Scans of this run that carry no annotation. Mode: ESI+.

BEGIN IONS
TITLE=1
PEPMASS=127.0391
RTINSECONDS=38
127.0391 100
84.9582 39
102.9695 17
98.0114 8
100.0213 8
120.9781 7
82.0624 6
END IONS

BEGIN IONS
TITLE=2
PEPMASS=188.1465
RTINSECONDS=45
145.1349 100
128.1059 88
188.1495 52
181.9495 33
163.9353 29
86.0960 18
89.9327 18
100.0213 18
141.9599 18
124.9687 18
132.0085 17
100.0722 15
96.9579 15
146.1364 14
166.0696 14
169.0678 13
84.9589 12
88.9513 12
END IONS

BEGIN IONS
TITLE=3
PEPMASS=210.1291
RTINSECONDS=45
210.1317 100
182.0619 49
186.9613 32
170.9992 28
191.1502 26
186.9857 25
149.0582 23
143.9945 21
149.0936 20
91.0520 17
200.0343 16
END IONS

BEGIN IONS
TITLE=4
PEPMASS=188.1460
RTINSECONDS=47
128.1060 100
145.1339 80
86.0958 15
188.1461 14
181.9505 10
114.0928 10
114.9687 10
163.9347 9
184.1172 9
165.0159 8
89.9378 7
159.0000 6
183.0062 6
174.0659 6
127.0151 5
153.9554 4
170.9155 4
END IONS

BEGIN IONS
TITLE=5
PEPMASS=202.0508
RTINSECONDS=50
122.0937 100
140.1014 24
119.9729 22
202.0502 22
184.1094 8
183.9754 7
109.0996 6
174.9962 5
137.9816 5
84.9600 4
END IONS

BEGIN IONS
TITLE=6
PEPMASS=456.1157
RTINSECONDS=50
433.0969 100
188.9849 70
268.9452 59
170.9721 43
351.0170 31
83.0859 30
286.9655 27
366.9908 23
250.9341 19
186.9483 18
135.9404 13
170.0275 11
334.0322 11
435.0804 11
117.9302 11
432.8327 10
456.1218 10
207.9784 9
END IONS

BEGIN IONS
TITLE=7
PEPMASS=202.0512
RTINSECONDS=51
122.0940 100
202.0520 52
140.1049 11
119.9719 10
179.0027 6
128.0700 5
123.0964 5
159.0354 5
137.9797 4
112.0728 4
164.1246 4
136.9788 4
140.0700 4
84.9594 3
177.9724 3
98.9696 3
166.8304 3
END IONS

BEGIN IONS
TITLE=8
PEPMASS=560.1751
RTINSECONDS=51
202.0517 100
220.0600 41
122.0924 27
381.1115 26
203.0539 11
204.0445 8
382.1158 7
119.9710 6
140.1046 6
83.0850 6
301.1609 5
350.0367 5
383.0916 4
197.0993 4
268.9383 3
236.9442 3
243.0812 3
351.0348 3
END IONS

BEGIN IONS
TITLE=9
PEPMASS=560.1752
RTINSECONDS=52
202.0508 100
220.0613 38
381.1120 27
122.0945 15
203.0491 6
123.0978 5
197.0965 4
346.0720 4
383.1074 4
119.9724 4
268.9433 4
382.1215 4
204.0420 3
433.0963 3
140.1080 2
399.1111 2
498.0832 2
274.9651 2
END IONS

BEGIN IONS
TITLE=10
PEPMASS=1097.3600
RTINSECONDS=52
381.1127 100
202.0509 100
560.1755 82
561.1752 18
382.1169 16
739.2411 14
220.0588 13
383.1071 12
562.1743 8
197.0976 6
740.2539 6
203.0495 5
204.0514 5
741.2355 4
221.0634 4
335.9226 3
563.1838 3
122.0924 3
END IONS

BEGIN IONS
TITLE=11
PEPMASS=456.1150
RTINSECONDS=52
433.0982 100
351.0239 46
188.9843 36
171.9621 31
272.0516 24
189.9680 24
278.0515 23
268.9431 22
286.9542 22
186.9455 20
456.1149 20
284.9166 19
98.9838 17
170.9749 17
444.0751 16
290.0677 15
169.0118 14
187.9454 13
END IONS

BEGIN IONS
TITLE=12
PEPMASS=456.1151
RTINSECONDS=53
433.0969 100
351.0196 44
268.9409 36
188.9871 26
153.9458 24
170.9719 21
189.9705 17
135.9389 14
284.9083 10
435.0941 9
190.9746 9
373.0222 9
240.1055 8
201.0431 8
206.9570 7
273.9482 7
332.9989 7
434.0849 7
END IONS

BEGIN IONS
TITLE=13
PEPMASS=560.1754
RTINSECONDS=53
202.0508 100
381.1133 41
220.0618 35
122.0924 23
204.0533 9
203.0448 7
221.0620 6
381.0691 6
272.0513 6
389.4558 6
382.1190 5
518.1089 5
272.9889 5
450.0204 5
83.0850 5
514.0692 5
238.9477 4
335.0942 4
END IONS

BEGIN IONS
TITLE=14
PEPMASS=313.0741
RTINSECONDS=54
149.0602 100
170.9845 11
212.9453 11
188.0371 11
115.0838 10
152.0299 10
295.1392 10
117.9265 9
213.9553 9
311.1859 9
105.0363 9
309.0357 8
141.0016 8
238.0956 8
290.0527 8
172.0426 8
233.0580 8
277.2258 8
END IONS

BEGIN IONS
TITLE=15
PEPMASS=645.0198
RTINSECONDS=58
645.0284 100
321.3918 59
375.9599 54
550.1390 52
468.0161 51
439.9435 46
545.7703 46
361.9684 41
471.3975 41
536.1106 41
466.0296 40
444.4524 38
554.6170 38
410.1018 37
447.1975 37
494.0262 37
202.0888 35
301.9670 35
END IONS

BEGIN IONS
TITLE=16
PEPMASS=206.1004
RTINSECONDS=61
188.0699 100
146.0606 34
159.0894 14
144.0775 11
132.0783 10
84.9585 7
119.0693 7
130.0719 5
118.0699 5
188.9371 5
184.9249 4
118.0600 4
142.0577 4
170.0575 4
189.0799 4
134.9606 4
150.0003 4
143.0776 3
END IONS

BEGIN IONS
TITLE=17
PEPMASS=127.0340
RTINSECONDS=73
84.9595 100
102.9668 21
109.0279 15
108.0434 12
99.0441 8
END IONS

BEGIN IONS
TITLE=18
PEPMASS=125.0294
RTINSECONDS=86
84.9596 100
102.9695 27
84.9438 13
97.9937 9
107.0638 8
120.9768 7
END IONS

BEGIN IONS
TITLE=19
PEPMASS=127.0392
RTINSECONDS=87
127.0384 100
84.9602 43
102.9686 12
112.0459 4
120.9832 3
99.0068 2
END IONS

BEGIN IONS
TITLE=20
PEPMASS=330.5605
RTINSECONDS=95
282.0297 100
162.0538 75
300.0392 32
208.0614 18
254.0308 17
283.0330 17
163.0592 15
256.0449 13
210.0484 12
211.0466 11
209.0653 11
192.0314 10
174.0210 9
264.0155 8
238.0395 8
149.0608 8
208.0323 8
293.2119 8
END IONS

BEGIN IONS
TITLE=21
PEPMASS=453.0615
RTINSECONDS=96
282.0308 100
453.0646 41
140.0684 40
264.0162 25
220.0279 20
238.0386 18
269.0291 14
368.0447 13
183.9999 12
169.0846 12
265.0254 11
320.0363 11
300.0401 10
353.0858 9
202.9988 9
210.0402 9
237.0104 9
403.0604 8
END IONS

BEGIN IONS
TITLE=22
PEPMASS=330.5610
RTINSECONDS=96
162.0545 100
282.0288 60
208.0564 54
190.0501 20
264.0142 20
238.0381 17
149.0591 15
254.0354 15
300.0396 14
210.0455 9
239.0350 8
236.0240 8
246.9698 8
256.0506 8
266.0281 8
193.0742 8
283.0302 7
192.0319 6
END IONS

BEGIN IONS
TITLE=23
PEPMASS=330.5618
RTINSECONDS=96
162.0546 100
282.0286 53
208.0620 22
300.0423 21
264.0200 19
149.0573 18
192.0311 16
190.0519 16
144.0450 11
283.0362 11
191.0493 9
254.0329 9
236.0359 8
163.0393 8
286.0213 8
162.0251 7
238.0407 7
310.0172 7
END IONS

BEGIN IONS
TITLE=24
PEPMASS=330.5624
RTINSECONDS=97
162.0552 100
282.0275 71
208.0611 44
149.0599 33
190.0523 32
264.0162 20
238.0369 14
134.0599 11
254.0322 11
254.0124 10
283.0336 10
116.0498 8
256.0466 8
228.0542 7
184.0054 7
284.0126 7
192.0320 7
286.0320 6
END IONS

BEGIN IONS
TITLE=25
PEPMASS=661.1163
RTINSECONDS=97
453.0610 100
282.0301 56
471.0701 50
208.0611 43
264.0159 35
454.0670 33
238.0394 25
162.0557 22
283.0334 22
236.0258 18
220.0271 17
300.0393 16
174.0208 13
202.0132 13
192.0359 12
210.0445 12
472.0751 12
453.0037 11
END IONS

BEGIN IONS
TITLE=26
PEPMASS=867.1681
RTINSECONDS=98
453.0604 100
282.0301 57
660.1161 52
454.0634 38
471.0679 26
300.0396 15
662.1238 15
472.0678 15
264.0242 11
661.1154 10
246.0117 7
230.0343 7
192.0373 7
656.4988 7
220.0293 6
202.0173 6
362.8239 6
676.5045 6
END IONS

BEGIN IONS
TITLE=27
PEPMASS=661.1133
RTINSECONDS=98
453.0608 100
471.0708 67
282.0277 63
454.0625 25
264.0169 24
208.0596 23
162.0555 19
300.0433 17
472.0752 13
256.0473 12
246.0060 12
359.0522 12
273.0232 11
473.0844 10
210.0417 10
494.0982 9
252.0268 9
358.7372 9
END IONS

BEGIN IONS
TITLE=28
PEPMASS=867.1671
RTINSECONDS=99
453.0632 100
282.0309 51
660.1144 37
264.0230 32
454.0646 31
471.0708 25
472.0682 17
246.0078 16
256.0409 9
453.0098 9
455.0807 8
163.0591 8
282.2191 8
210.0335 7
722.4830 7
821.1963 7
283.0067 7
586.7004 7
END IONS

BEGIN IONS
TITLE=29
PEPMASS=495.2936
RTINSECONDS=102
495.2991 100
493.2821 33
129.1376 17
112.1138 14
229.2082 14
405.9096 11
460.4014 10
378.6951 10
157.0637 10
417.4553 9
130.1198 8
218.0673 8
252.0728 8
373.0120 8
230.2081 8
342.9767 8
257.0535 7
394.1378 7
END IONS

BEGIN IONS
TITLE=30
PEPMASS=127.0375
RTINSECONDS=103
127.0381 100
84.9584 43
104.9746 12
102.9603 10
120.9785 6
END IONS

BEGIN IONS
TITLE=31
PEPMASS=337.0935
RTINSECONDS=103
207.1192 100
206.1169 74
329.1692 62
154.9899 48
265.1691 48
283.8569 48
319.1992 48
307.1119 47
288.9739 45
335.0374 45
302.9106 43
191.0806 41
201.0041 41
233.9738 41
237.0126 41
117.0989 40
209.0907 38
335.2232 38
END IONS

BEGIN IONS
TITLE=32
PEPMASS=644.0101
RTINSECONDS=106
644.0106 100
466.0154 11
259.0881 11
520.4807 10
140.0569 9
366.0098 9
600.7527 8
372.0169 7
467.4974 7
363.9995 7
470.3555 7
531.2482 7
256.9426 6
344.9003 6
481.0241 6
415.9427 6
84.9609 6
481.4266 6
END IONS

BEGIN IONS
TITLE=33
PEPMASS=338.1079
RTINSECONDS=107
338.1085 100
336.2278 47
206.1211 19
295.9887 15
213.0108 14
174.0202 13
303.1139 12
100.0968 11
269.3309 11
203.0876 10
313.9687 10
314.9307 9
277.1974 9
257.1919 9
302.9711 9
120.0110 8
260.9277 8
249.0350 8
END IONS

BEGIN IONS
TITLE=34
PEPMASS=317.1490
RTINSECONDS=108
317.1455 100
149.0596 48
150.0613 14
141.1289 11
290.1104 10
206.0056 8
242.9118 8
298.8947 7
166.9974 7
230.0453 7
173.0154 6
136.9016 6
260.0404 6
193.0389 6
245.0680 6
243.1414 5
244.1691 5
270.1470 5
END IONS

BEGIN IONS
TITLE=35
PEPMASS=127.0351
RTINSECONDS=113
127.0385 100
84.9587 32
102.9686 22
113.0172 9
121.0007 7
88.9936 5
81.0336 5
119.9632 4
END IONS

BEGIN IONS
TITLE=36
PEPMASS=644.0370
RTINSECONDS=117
622.0292 100
479.3954 67
372.8892 63
465.1115 63
557.4619 63
555.5596 59
510.4001 57
531.9227 57
337.9016 55
424.9965 55
242.9455 53
304.0422 53
304.9531 51
327.8371 51
577.3683 51
578.6276 51
360.1037 49
409.0186 49
END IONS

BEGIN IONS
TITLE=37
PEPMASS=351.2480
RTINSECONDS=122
206.1190 100
351.2464 79
128.1037 14
207.1207 12
107.0462 9
349.1811 8
149.0584 8
256.2830 8
272.0548 7
208.1249 6
326.8810 6
349.0016 6
205.1364 6
129.1395 5
202.1983 5
335.1982 5
209.0354 5
278.9670 5
END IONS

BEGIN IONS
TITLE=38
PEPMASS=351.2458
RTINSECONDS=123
206.1190 100
351.2466 56
207.1201 14
128.1089 11
178.0882 4
149.0572 4
100.0725 3
291.7364 3
218.1063 3
210.9877 3
185.1643 3
290.0028 3
245.0363 2
183.1108 2
184.1817 2
277.0223 2
300.0249 2
312.7836 2
END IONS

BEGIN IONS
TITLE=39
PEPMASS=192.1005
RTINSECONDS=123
192.0989 100
167.9725 14
134.0673 12
173.0381 9
181.0369 9
133.0633 8
107.0488 8
148.9995 7
155.1817 7
150.1002 6
150.0673 6
84.9579 6
134.9443 6
173.1259 5
END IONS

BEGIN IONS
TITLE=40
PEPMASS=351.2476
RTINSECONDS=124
206.1179 100
351.2478 39
207.1217 15
185.1646 6
128.1134 4
333.2154 4
120.0806 4
206.0588 4
322.0360 3
175.0019 3
285.0898 3
256.0310 3
314.9998 3
277.1909 3
272.0943 3
143.0712 3
179.0855 3
333.1445 3
END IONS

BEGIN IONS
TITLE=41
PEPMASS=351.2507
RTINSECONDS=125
206.1175 100
351.2455 46
207.1187 17
128.1062 14
349.1792 13
332.2358 7
300.9251 6
202.1981 5
264.1495 5
292.0006 5
232.0132 5
333.2135 5
129.1141 5
145.1311 5
111.0050 5
146.9999 5
185.1679 5
107.0449 4
END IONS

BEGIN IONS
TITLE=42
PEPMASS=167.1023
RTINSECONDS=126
84.9594 100
143.9991 47
102.9708 30
125.9837 27
137.0231 11
134.0418 10
138.0910 9
149.0192 9
162.0145 8
135.0080 7
110.0700 6
97.9902 6
120.9798 6
127.9838 6
146.0532 5
END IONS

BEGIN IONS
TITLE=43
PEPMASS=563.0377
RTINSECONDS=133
293.0148 100
311.0264 25
294.0145 23
271.0354 15
273.0318 13
295.0136 12
326.9878 11
344.9971 7
229.0238 7
431.9663 6
461.4954 6
364.0082 6
518.0449 6
456.9343 6
490.0104 6
435.0499 5
305.0114 5
331.0588 5
END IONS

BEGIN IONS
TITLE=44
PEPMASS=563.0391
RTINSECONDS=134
293.0127 100
294.0156 21
271.0363 18
311.0254 8
337.1410 8
326.9878 6
319.9958 5
334.0292 5
476.5312 4
352.0135 4
363.0938 4
468.9436 4
300.7934 4
271.9991 4
325.1412 4
362.9183 4
268.0190 3
281.0545 3
END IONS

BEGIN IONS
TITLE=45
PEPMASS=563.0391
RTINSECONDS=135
293.0157 100
294.0115 14
271.0331 12
156.0093 12
272.0297 12
295.0215 8
193.0452 7
346.0063 7
286.0566 6
473.0596 6
459.6527 6
417.1111 5
126.0837 5
445.9865 5
281.0543 5
401.4758 5
222.0458 5
475.9824 5
END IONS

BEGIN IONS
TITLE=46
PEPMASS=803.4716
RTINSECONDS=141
495.2971 100
496.2991 22
225.0912 11
155.1199 11
466.2762 10
497.3135 7
467.2800 6
723.3254 6
420.4219 5
495.1929 5
383.4715 5
688.3688 5
510.9392 4
685.8887 4
273.1060 4
532.9722 4
599.4083 4
577.2880 4
END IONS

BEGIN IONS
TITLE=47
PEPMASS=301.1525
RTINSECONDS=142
301.1493 100
159.0925 16
195.0497 13
118.0856 11
158.9946 10
228.0944 10
285.1058 10
217.0998 9
177.0166 9
206.9419 9
299.1564 9
249.1174 8
137.0589 8
298.0093 8
89.8686 7
132.0775 7
216.9783 7
285.0282 7
END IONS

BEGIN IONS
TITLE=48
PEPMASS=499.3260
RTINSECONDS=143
496.3011 100
497.3040 35
499.3289 24
226.0942 8
225.0922 7
467.2734 7
129.1385 4
155.1161 4
206.1160 3
422.2153 3
479.2735 3
495.2957 3
253.0848 2
453.2633 2
480.2737 2
425.2526 2
END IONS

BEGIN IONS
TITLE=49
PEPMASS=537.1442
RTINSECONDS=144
241.0392 100
389.0903 74
223.0275 66
371.0836 61
259.0476 30
205.0180 28
390.0923 16
372.0807 16
187.0062 10
224.0337 7
222.9880 6
242.0385 6
391.0915 6
206.0208 6
241.0069 6
243.0440 5
288.0508 4
413.1211 4
END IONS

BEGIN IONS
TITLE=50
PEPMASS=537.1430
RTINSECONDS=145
371.0796 100
241.0393 94
389.0916 93
223.0289 61
390.0920 21
205.0161 11
372.0847 10
259.0481 8
242.0426 7
412.1024 7
222.9872 6
227.0186 6
204.9871 5
212.0441 5
413.2015 5
245.0179 5
389.2588 5
267.0033 5
END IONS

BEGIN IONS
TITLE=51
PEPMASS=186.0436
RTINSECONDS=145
121.0646 100
149.0607 31
186.0471 21
107.0509 18
175.9972 9
129.9489 8
134.1750 7
145.9918 7
163.1159 7
122.0581 6
93.0664 6
122.0742 6
159.0100 6
181.1256 6
167.1404 6
150.0607 5
181.1073 5
167.0703 5
END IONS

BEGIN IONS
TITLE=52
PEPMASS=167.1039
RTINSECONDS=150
167.1049 100
84.9590 72
102.9693 68
125.9877 28
143.9949 27
162.0072 14
131.0848 13
79.0555 10
145.0618 9
151.0272 9
105.0334 8
124.0852 8
149.0614 7
END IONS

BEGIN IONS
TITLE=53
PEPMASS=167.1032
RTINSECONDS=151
167.1057 100
84.9593 76
143.9959 36
125.9842 34
102.9677 26
162.0046 22
120.9796 11
131.0246 9
161.0143 7
145.0050 6
156.0285 6
155.0317 6
163.0125 6
124.0861 6
158.9824 6
107.0810 5
END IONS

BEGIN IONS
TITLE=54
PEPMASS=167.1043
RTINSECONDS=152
84.9595 100
143.9936 48
167.1045 48
162.0070 31
125.9848 24
120.9785 11
138.9863 10
161.9819 9
153.0416 8
84.0809 7
124.0851 7
125.9281 7
END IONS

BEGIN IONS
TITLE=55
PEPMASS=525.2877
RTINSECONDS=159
525.2933 100
482.8070 14
207.9483 10
362.8811 10
491.2194 10
228.1439 10
467.1628 10
394.9665 10
498.1755 9
141.0016 8
241.0602 8
219.0007 7
359.0055 7
138.0687 7
273.1028 7
503.9755 7
163.0724 7
205.0415 7
END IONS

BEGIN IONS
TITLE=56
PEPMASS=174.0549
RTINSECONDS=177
174.0528 100
150.0133 28
143.0577 9
132.0035 7
122.0195 6
149.0544 6
129.0455 5
120.0252 5
104.0120 5
130.0376 4
151.0112 4
156.9713 4
163.0612 4
155.1389 4
105.0298 3
106.0359 3
131.9473 3
147.0397 3
END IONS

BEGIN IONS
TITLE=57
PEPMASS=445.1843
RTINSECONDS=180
445.1895 100
145.1321 12
147.0429 12
374.9375 12
380.1296 11
171.0013 9
346.0628 9
302.7068 8
385.0437 8
422.8622 8
443.3016 8
319.1091 8
359.2367 8
413.2233 8
219.1058 8
270.0616 7
342.9199 7
400.9302 7
END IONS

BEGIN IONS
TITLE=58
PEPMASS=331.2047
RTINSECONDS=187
331.2090 100
149.0612 46
130.9236 10
150.0658 10
278.1032 10
286.1289 10
278.0229 10
217.0426 9
267.1676 9
91.9767 9
154.9408 9
206.0447 9
211.0620 8
233.0571 8
258.1070 8
118.9974 8
231.1734 8
287.0458 8
END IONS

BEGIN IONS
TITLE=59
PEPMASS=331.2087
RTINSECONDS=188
331.2091 100
149.0580 21
329.1949 21
207.0709 7
280.0183 4
275.0912 4
286.9439 4
175.0197 4
289.0333 4
289.1440 4
223.9796 4
149.0323 3
137.0606 3
283.0776 3
99.0627 3
267.0920 3
329.1523 3
314.0648 3
END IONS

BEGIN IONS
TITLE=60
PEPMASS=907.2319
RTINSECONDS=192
285.0382 100
287.0519 48
907.2278 41
257.0418 35
419.0796 16
286.0497 15
240.0617 12
764.1862 12
301.1021 11
358.0653 11
432.1162 11
489.9607 10
756.3399 10
752.6282 9
695.7809 9
847.3134 9
589.5537 9
523.9969 8
END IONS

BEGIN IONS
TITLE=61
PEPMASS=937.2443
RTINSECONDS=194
315.0487 100
287.0589 41
317.0637 41
316.0568 36
302.0375 19
582.5784 15
318.0705 13
288.0548 13
791.1855 11
467.0989 11
627.1572 10
648.0186 10
535.9676 9
673.7039 9
287.9803 9
822.3362 9
841.6665 8
264.0987 8
END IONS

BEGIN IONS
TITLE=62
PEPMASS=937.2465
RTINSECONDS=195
315.0485 100
937.2412 84
316.0518 54
317.0677 52
287.0557 37
791.1746 33
288.0589 14
287.2170 12
792.1974 11
709.2982 11
776.2778 10
682.4333 9
453.7346 9
616.0401 9
809.6290 9
822.9196 9
906.4564 9
163.0356 8
END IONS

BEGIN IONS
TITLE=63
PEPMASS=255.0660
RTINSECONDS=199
255.0665 100
153.0693 18
210.0685 16
115.9080 14
128.0705 14
178.0282 13
152.9298 11
225.0697 11
229.9832 11
124.0407 10
183.0782 10
227.0682 10
193.0745 9
230.9980 9
115.9989 9
123.0492 9
134.1048 9
205.1286 9
END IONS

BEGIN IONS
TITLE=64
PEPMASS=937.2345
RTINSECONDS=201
315.0488 100
317.0666 46
937.2445 29
316.0527 19
794.4634 11
351.1668 11
558.9021 10
137.0576 10
551.9636 10
496.4251 10
901.4662 9
369.0713 8
237.1457 8
166.9989 8
769.5876 8
129.0491 7
692.9957 7
775.2413 7
END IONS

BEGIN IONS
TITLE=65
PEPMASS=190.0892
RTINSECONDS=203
130.0651 100
167.9715 20
172.0760 13
151.1146 11
116.9644 10
125.0478 10
130.0430 9
101.0613 7
165.9759 7
111.0901 6
105.9552 6
166.9600 6
END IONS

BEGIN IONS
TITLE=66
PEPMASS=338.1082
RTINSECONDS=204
338.1096 100
205.0719 21
250.9276 16
211.0706 15
198.9871 15
110.0628 14
315.0156 13
287.1434 13
252.0347 12
190.0559 11
245.1088 11
272.1650 11
330.7084 10
148.0719 10
157.0869 10
207.0345 10
278.0522 10
297.1357 10
END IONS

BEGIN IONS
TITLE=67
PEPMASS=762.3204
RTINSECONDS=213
762.3212 100
514.1656 40
638.2313 21
515.1652 19
454.1437 17
304.0815 17
680.6901 16
347.0691 15
148.0755 12
453.9668 12
384.6772 11
472.1509 11
512.1412 11
348.0822 10
539.9659 10
616.9992 10
530.5965 10
655.5950 10
END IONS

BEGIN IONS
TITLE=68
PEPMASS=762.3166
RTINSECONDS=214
762.3148 100
514.1705 36
347.0657 32
515.1600 29
516.1767 12
637.2363 11
168.0902 10
150.0965 9
347.9746 9
452.0549 9
726.6180 9
628.1496 8
713.2189 8
98.0585 8
472.1638 8
273.1185 8
273.1692 8
316.8831 8
END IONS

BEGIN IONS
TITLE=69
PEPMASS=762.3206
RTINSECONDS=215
762.3188 100
514.1741 34
515.1635 24
347.0712 23
638.2343 20
643.3530 16
472.1672 14
449.5082 12
509.6940 12
170.0625 12
513.1555 11
560.1251 11
564.1963 11
86.9065 11
491.9044 10
650.9257 10
222.9925 10
697.5514 10
END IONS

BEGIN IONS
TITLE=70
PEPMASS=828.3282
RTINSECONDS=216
828.3288 100
301.1577 23
403.0981 21
353.0564 16
413.0902 16
826.3755 13
303.1676 11
538.1812 10
528.1851 9
581.1620 8
461.0925 7
140.0815 7
395.0726 7
811.3037 7
209.0811 7
529.1829 6
414.0855 6
466.2636 6
END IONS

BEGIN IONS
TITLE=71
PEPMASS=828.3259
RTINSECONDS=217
828.3262 100
413.0770 67
343.1697 23
303.1727 18
539.1679 17
312.3773 15
367.0773 14
414.0884 14
415.0773 14
180.1004 13
400.0885 12
581.1941 11
215.0661 11
699.3550 11
301.1671 10
580.1926 10
581.1566 10
703.2566 10
END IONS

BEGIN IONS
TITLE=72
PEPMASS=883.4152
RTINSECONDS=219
323.0912 100
883.4120 37
439.1876 32
324.0946 23
423.1612 20
617.2401 18
298.1071 16
618.2485 15
250.1394 13
291.0654 11
422.1612 11
566.2561 10
590.2551 9
325.0953 8
394.1662 8
440.2020 7
465.5394 7
377.1125 6
END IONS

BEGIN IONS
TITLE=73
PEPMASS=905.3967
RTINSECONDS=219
905.3931 100
325.1156 7
504.2958 5
751.9686 5
810.2241 5
493.7258 5
558.6435 5
817.3606 5
596.8323 5
721.2013 5
271.1276 4
392.7939 4
889.3845 4
608.0395 4
576.1414 4
688.2271 4
373.0327 4
569.7040 4
END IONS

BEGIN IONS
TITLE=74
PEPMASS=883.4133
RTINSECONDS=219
323.0923 100
883.4072 93
617.2482 65
324.0952 30
439.1915 30
618.2710 26
422.1539 24
394.1636 20
137.0583 15
589.2563 15
440.1882 15
720.3882 12
291.0681 11
292.0708 10
520.0881 10
233.0586 10
297.1206 9
511.7651 9
END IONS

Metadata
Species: Homo sapiens
Instrument: impact
This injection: clinical group: healthy; method: C18 reverse phase, ESI positive, Maxis Impact HD; material: feces; extract: ethanol-water (9:1); time: day 24
Data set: Malawi Legume Study
Tags: Stool, metabolomics
Repository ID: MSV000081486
